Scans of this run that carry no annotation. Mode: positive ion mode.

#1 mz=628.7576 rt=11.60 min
108.085 (int. 86) 118.094 (int. 77) 125.103 (int. 67) 175.135 (int. 68)
186.129 (int. 67) 187.131 (int. 77) 273.183 (int. 67) 313.273 (int. 100)
349.223 (int. 74) 365.721 (int. 75) 407.304 (int. 68) 575.515 (int. 76)
622.897 (int. 72) 626.642 (int. 73)

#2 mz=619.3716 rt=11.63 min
108.091 (int. 36) 177.060 (int. 33) 252.268 (int. 32) 262.254 (int. 49)
264.271 (int. 100) 280.264 (int. 56) 282.278 (int. 92) 287.959 (int. 32)
291.189 (int. 33) 327.291 (int. 37) 351.251 (int. 39) 362.290 (int. 37)
540.006 (int. 36) 619.367 (int. 84)

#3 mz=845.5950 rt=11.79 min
115.074 (int. 8) 158.963 (int. 13) 252.080 (int. 9) 258.148 (int. 14)
260.165 (int. 100) 261.139 (int. 8) 261.168 (int. 13) 511.453 (int. 8)
535.336 (int. 9) 764.505 (int. 8) 843.499 (int. 9) 843.542 (int. 11)
843.596 (int. 14) 843.622 (int. 10)

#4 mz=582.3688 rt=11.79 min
135.001 (int. 13) 204.129 (int. 13) 257.847 (int. 15) 264.277 (int. 12)
301.229 (int. 14) 347.164 (int. 17) 418.252 (int. 25) 474.312 (int. 44)
526.424 (int. 13) 530.263 (int. 12) 530.378 (int. 100) 579.423 (int. 13)
580.400 (int. 14) 580.501 (int. 13)

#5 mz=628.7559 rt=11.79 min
117.091 (int. 27) 186.123 (int. 21) 313.278 (int. 44) 314.279 (int. 25)
367.251 (int. 22) 390.266 (int. 20) 474.307 (int. 24) 530.372 (int. 23)
550.850 (int. 22) 586.439 (int. 100) 587.449 (int. 43) 591.502 (int. 56)
625.308 (int. 22) 626.411 (int. 29)

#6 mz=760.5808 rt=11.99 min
82.066 (int. 26) 184.074 (int. 100) 223.075 (int. 34) 239.101 (int. 28)
281.053 (int. 29) 299.062 (int. 70) 355.074 (int. 49) 357.073 (int. 25)
415.043 (int. 39) 416.042 (int. 40) 504.115 (int. 24) 757.569 (int. 35)
758.579 (int. 30) 760.581 (int. 25)

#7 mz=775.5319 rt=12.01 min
90.978 (int. 64) 221.094 (int. 66) 235.286 (int. 58) 255.135 (int. 57)
265.074 (int. 64) 267.092 (int. 57) 285.097 (int. 85) 306.146 (int. 67)
656.475 (int. 56) 661.622 (int. 58) 662.503 (int. 65) 718.536 (int. 72)
773.576 (int. 57) 775.537 (int. 100)

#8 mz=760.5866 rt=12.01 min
147.069 (int. 16) 149.045 (int. 24) 184.076 (int. 100) 239.096 (int. 32)
281.048 (int. 15) 299.065 (int. 16) 300.060 (int. 13) 326.967 (int. 13)
341.030 (int. 20) 355.075 (int. 14) 359.029 (int. 23) 415.040 (int. 15)
429.087 (int. 37) 757.566 (int. 15)

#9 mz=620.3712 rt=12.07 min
93.066 (int. 27) 162.139 (int. 25) 187.036 (int. 25) 216.925 (int. 28)
250.262 (int. 31) 269.932 (int. 29) 283.259 (int. 25) 283.305 (int. 36)
349.951 (int. 25) 415.967 (int. 26) 476.002 (int. 26) 540.005 (int. 60)
576.480 (int. 26) 620.368 (int. 100)

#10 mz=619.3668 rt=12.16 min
115.142 (int. 35) 149.132 (int. 38) 159.118 (int. 41) 179.145 (int. 42)
190.968 (int. 36) 282.152 (int. 50) 291.226 (int. 54) 393.971 (int. 36)
511.324 (int. 41) 531.059 (int. 39) 540.008 (int. 54) 573.365 (int. 36)
616.588 (int. 74) 619.370 (int. 100)

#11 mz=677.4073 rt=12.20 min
94.068 (int. 24) 198.013 (int. 21) 232.887 (int. 19) 288.250 (int. 22)
316.235 (int. 22) 369.248 (int. 22) 388.245 (int. 19) 405.186 (int. 21)
487.464 (int. 25) 535.459 (int. 25) 631.399 (int. 23) 675.343 (int. 20)
675.526 (int. 25) 677.412 (int. 100)

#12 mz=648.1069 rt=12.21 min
117.095 (int. 77) 157.104 (int. 64) 175.134 (int. 69) 200.128 (int. 66)
203.137 (int. 62) 215.146 (int. 67) 233.183 (int. 66) 264.278 (int. 79)
458.302 (int. 63) 577.481 (int. 65) 610.283 (int. 71) 632.628 (int. 79)
645.512 (int. 99) 646.509 (int. 100)

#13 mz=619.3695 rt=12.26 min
117.085 (int. 20) 184.176 (int. 25) 242.847 (int. 20) 295.274 (int. 21)
355.275 (int. 23) 374.018 (int. 20) 478.059 (int. 20) 558.032 (int. 23)
573.369 (int. 23) 599.589 (int. 20) 613.320 (int. 28) 615.604 (int. 20)
616.573 (int. 24) 619.362 (int. 100)

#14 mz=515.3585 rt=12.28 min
184.890 (int. 11) 254.923 (int. 10) 256.261 (int. 13) 256.312 (int. 13)
260.171 (int. 10) 260.928 (int. 10) 280.866 (int. 10) 284.261 (int. 9)
336.803 (int. 13) 383.800 (int. 11) 398.781 (int. 10) 458.434 (int. 9)
471.287 (int. 9) 515.357 (int. 100)

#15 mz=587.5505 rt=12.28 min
111.119 (int. 10) 113.060 (int. 10) 130.159 (int. 16) 216.931 (int. 16)
281.289 (int. 13) 342.967 (int. 12) 350.064 (int. 15) 359.213 (int. 13)
363.029 (int. 12) 399.218 (int. 16) 451.265 (int. 12) 464.965 (int. 10)
526.330 (int. 11) 587.550 (int. 100)

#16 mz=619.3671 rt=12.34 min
242.286 (int. 13) 250.206 (int. 11) 265.271 (int. 11) 338.344 (int. 15)
403.255 (int. 11) 413.983 (int. 12) 456.066 (int. 15) 540.008 (int. 28)
554.989 (int. 13) 558.023 (int. 14) 573.352 (int. 22) 616.587 (int. 11)
617.481 (int. 19) 619.366 (int. 100)

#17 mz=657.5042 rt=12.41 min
167.179 (int. 10) 206.896 (int. 7) 301.216 (int. 7) 317.211 (int. 14)
321.241 (int. 7) 341.303 (int. 7) 373.234 (int. 18) 437.801 (int. 10)
465.451 (int. 7) 555.460 (int. 8) 595.035 (int. 8) 654.560 (int. 10)
655.512 (int. 8) 657.506 (int. 100)

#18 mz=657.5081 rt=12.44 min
87.045 (int. 9) 95.086 (int. 9) 242.292 (int. 9) 317.208 (int. 24)
318.214 (int. 18) 341.308 (int. 9) 373.238 (int. 13) 400.318 (int. 9)
523.410 (int. 9) 542.338 (int. 9) 588.427 (int. 8) 593.651 (int. 8)
646.120 (int. 9) 657.508 (int. 100)

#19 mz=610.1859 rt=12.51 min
147.068 (int. 17) 149.048 (int. 16) 221.085 (int. 36) 239.095 (int. 44)
241.097 (int. 26) 266.999 (int. 37) 281.054 (int. 18) 285.010 (int. 30)
299.062 (int. 58) 355.070 (int. 100) 356.072 (int. 31) 357.074 (int. 19)
400.987 (int. 16) 418.996 (int. 15)

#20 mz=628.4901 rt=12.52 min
131.037 (int. 11) 221.117 (int. 9) 227.134 (int. 10) 313.275 (int. 10)
314.282 (int. 8) 370.359 (int. 8) 541.407 (int. 8) 544.195 (int. 8)
547.516 (int. 8) 560.434 (int. 8) 560.502 (int. 100) 561.508 (int. 41)
562.500 (int. 13) 610.227 (int. 9)

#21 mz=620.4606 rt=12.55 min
115.965 (int. 11) 131.887 (int. 11) 156.138 (int. 13) 185.154 (int. 13)
276.171 (int. 13) 342.348 (int. 12) 457.974 (int. 12) 475.991 (int. 12)
558.019 (int. 15) 560.503 (int. 100) 561.510 (int. 54) 562.502 (int. 12)
573.358 (int. 17) 618.593 (int. 29)

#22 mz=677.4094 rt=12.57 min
111.119 (int. 14) 127.153 (int. 14) 228.151 (int. 19) 233.141 (int. 12)
247.215 (int. 14) 277.126 (int. 12) 381.307 (int. 13) 560.499 (int. 34)
561.500 (int. 34) 562.576 (int. 16) 563.378 (int. 13) 674.671 (int. 13)
675.600 (int. 19) 677.402 (int. 100)

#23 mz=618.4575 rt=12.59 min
80.955 (int. 10) 147.102 (int. 13) 195.099 (int. 12) 376.060 (int. 10)
559.537 (int. 13) 560.500 (int. 100) 561.511 (int. 23) 561.565 (int. 15)
574.356 (int. 14) 579.130 (int. 11) 582.387 (int. 11) 615.600 (int. 11)
616.422 (int. 12) 616.564 (int. 29)

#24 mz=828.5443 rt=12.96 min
124.089 (int. 11) 125.079 (int. 13) 165.117 (int. 39) 166.100 (int. 100)
167.100 (int. 24) 264.268 (int. 11) 355.084 (int. 12) 371.048 (int. 11)
601.518 (int. 12) 607.385 (int. 11) 634.621 (int. 12) 685.448 (int. 16)
687.431 (int. 13) 687.623 (int. 11)

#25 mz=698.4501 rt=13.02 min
157.124 (int. 64) 177.105 (int. 73) 214.162 (int. 71) 258.183 (int. 86)
263.232 (int. 65) 341.217 (int. 81) 484.982 (int. 68) 537.382 (int. 92)
573.355 (int. 87) 578.531 (int. 67) 664.501 (int. 81) 665.453 (int. 100)
695.664 (int. 70) 698.450 (int. 81)

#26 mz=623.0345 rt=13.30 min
127.986 (int. 38) 133.087 (int. 41) 168.003 (int. 39) 311.961 (int. 37)
340.366 (int. 36) 355.006 (int. 36) 413.974 (int. 60) 425.726 (int. 36)
457.987 (int. 54) 477.996 (int. 100) 540.005 (int. 52) 558.012 (int. 77)
559.061 (int. 44) 623.038 (int. 99)

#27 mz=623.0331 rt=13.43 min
245.936 (int. 14) 287.950 (int. 18) 331.957 (int. 17) 334.785 (int. 14)
373.979 (int. 21) 413.977 (int. 16) 455.989 (int. 28) 475.996 (int. 32)
477.000 (int. 14) 477.991 (int. 52) 478.991 (int. 15) 540.008 (int. 100)
558.019 (int. 38) 623.034 (int. 96)

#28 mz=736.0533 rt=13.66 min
115.039 (int. 13) 370.715 (int. 12) 399.928 (int. 10) 413.275 (int. 10)
484.863 (int. 12) 517.320 (int. 12) 525.476 (int. 14) 536.336 (int. 10)
555.850 (int. 10) 589.304 (int. 13) 637.608 (int. 10) 644.009 (int. 100)
645.011 (int. 40) 685.065 (int. 13)

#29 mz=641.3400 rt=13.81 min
115.040 (int. 62) 198.119 (int. 100) 311.929 (int. 84) 324.879 (int. 71)
367.362 (int. 54) 383.262 (int. 56) 389.753 (int. 56) 398.899 (int. 84)
401.854 (int. 59) 445.833 (int. 96) 522.774 (int. 65) 525.860 (int. 69)
531.220 (int. 55) 600.982 (int. 79)

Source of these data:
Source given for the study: Homo sapiens
MS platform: maXis
Study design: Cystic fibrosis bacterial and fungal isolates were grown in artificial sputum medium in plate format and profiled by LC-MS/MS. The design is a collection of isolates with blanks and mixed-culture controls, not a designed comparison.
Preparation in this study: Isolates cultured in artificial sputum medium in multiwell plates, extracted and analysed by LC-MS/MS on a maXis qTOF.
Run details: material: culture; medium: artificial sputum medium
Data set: CF Strains ASM Media
Repository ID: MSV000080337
